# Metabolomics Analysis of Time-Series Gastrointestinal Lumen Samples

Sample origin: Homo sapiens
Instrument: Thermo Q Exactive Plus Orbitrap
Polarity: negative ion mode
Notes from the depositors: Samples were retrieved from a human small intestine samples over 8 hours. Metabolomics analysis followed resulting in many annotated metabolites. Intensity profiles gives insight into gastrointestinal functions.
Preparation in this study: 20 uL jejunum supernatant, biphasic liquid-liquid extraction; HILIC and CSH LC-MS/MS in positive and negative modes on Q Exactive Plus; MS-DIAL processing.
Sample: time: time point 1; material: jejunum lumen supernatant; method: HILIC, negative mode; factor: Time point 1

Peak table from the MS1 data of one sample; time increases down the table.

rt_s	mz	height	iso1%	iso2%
552	89.0228	4.1e5	-	-
552	102.9552	1.0e5	-	-
552	393.0791	5.5e4	19	-
552	100.9320	7.7e4	-	-
553	146.9370	2.1e5	-	-
553	377.1663	6.5e4	18	-
553	65.0129	8.7e4	-	-
554	89.0228	4.0e5	-	-
554	116.9269	2.1e5	-	-
554	105.0177	1.0e5	-	-
554	129.0177	6.6e4	-	-
554	323.0273	6.3e4	11	-
555	146.9370	2.2e5	-	-
555	101.0228	9.4e4	6	-
556	89.0228	4.2e5	-	-
556	61.9868	1.8e5	-	-
556	75.0072	1.0e5	-	-
556	140.9844	6.8e4	-	-
556	258.9148	6.0e4	-	-
557	105.0177	1.1e5	-	-
557	102.9552	1.4e5	-	-
557	140.9844	7.0e4	-	-
557	419.1059	5.4e4	19	34
557	116.9269	2.1e5	-	-
557	451.1208	9.1e4	-	-
557	102.9471	7.5e4	-	-
558	461.1497	5.4e4	-	-
558	346.1242	6.5e4	15	-
558	89.0228	4.1e5	-	-
558	146.9370	2.0e5	-	-
559	105.0177	1.1e5	-	-
559	539.1367	2.4e5	20	28
559	146.9370	2.0e5	-	-
559	140.9844	6.6e4	-	-
559	549.1655	1.5e5	25	5
559	65.0129	8.1e4	-	-
559	89.0228	4.5e5	-	-
559	317.1453	6.8e4	-	-
559	426.1239	6.0e4	21	-
560	75.0071	9.8e4	-	-
560	404.1030	2.3e5	13	4
560	221.0653	9.3e4	9	-
560	323.0971	5.7e4	14	-
560	523.0875	5.1e4	18	-
560	455.1002	1.8e5	-	-
560	101.0228	1.2e5	-	-
561	134.0411	7.8e4	-	-
561	129.0177	7.5e4	-	-
561	477.1636	8.1e4	17	-
562	65.0129	9.2e4	-	-
562	61.9868	1.8e5	-	-
562	116.9269	2.0e5	-	-
562	146.9370	1.9e5	4	-
563	134.0411	2.2e5	-	-
563	91.0576	2.4e5	-	-
563	105.0177	1.2e5	-	-
564	75.0071	1.1e5	-	-
564	152.0007	8.7e4	-	-
564	87.0071	8.2e4	-	-
564	193.0062	8.1e4	-	-
564	132.0286	1.9e5	-	-
564	234.9726	8.7e4	-	-
564	88.0388	5.6e4	-	-
564	203.0351	1.8e5	6	-
564	140.9844	5.2e4	-	-
565	293.0048	6.5e4	-	-
565	505.2248	5.6e4	27	-
565	293.0863	1.9e5	-	-
565	225.0172	1.9e5	6	-
565	100.9320	7.2e4	-	-
565	89.0228	4.0e5	-	-
565	116.9268	1.9e5	-	-
565	133.0126	7.9e4	-	-
565	134.0411	3.1e5	-	-
565	315.0681	5.4e4	-	-
566	116.9269	2.0e5	-	-
566	260.0878	7.1e4	-	-
566	147.0283	2.1e5	-	-
566	78.9574	1.6e5	-	-
566	61.9868	1.6e5	-	-
566	373.2078	1.4e5	20	-
566	135.0753	6.1e4	-	-
566	135.0415	5.8e4	-	-
567	135.0199	5.7e4	-	-
567	91.0576	4.1e5	4	-
567	135.0284	6.4e4	-	-
567	135.0533	5.2e4	-	-
567	132.0286	3.2e5	-	-
567	133.0126	1.5e5	-	-
567	135.0506	1.2e5	-	-
567	221.9015	9.8e4	-	-
567	75.0071	9.1e4	-	-
567	134.0412	4.4e5	-	-
567	276.9885	7.3e4	-	-
567	261.0718	5.8e4	-	-
567	89.0228	3.3e5	-	-
567	116.9269	1.9e5	-	-
567	135.0183	6.7e4	-	-
568	112.9840	4.4e5	-	-
568	164.9555	2.4e5	-	-
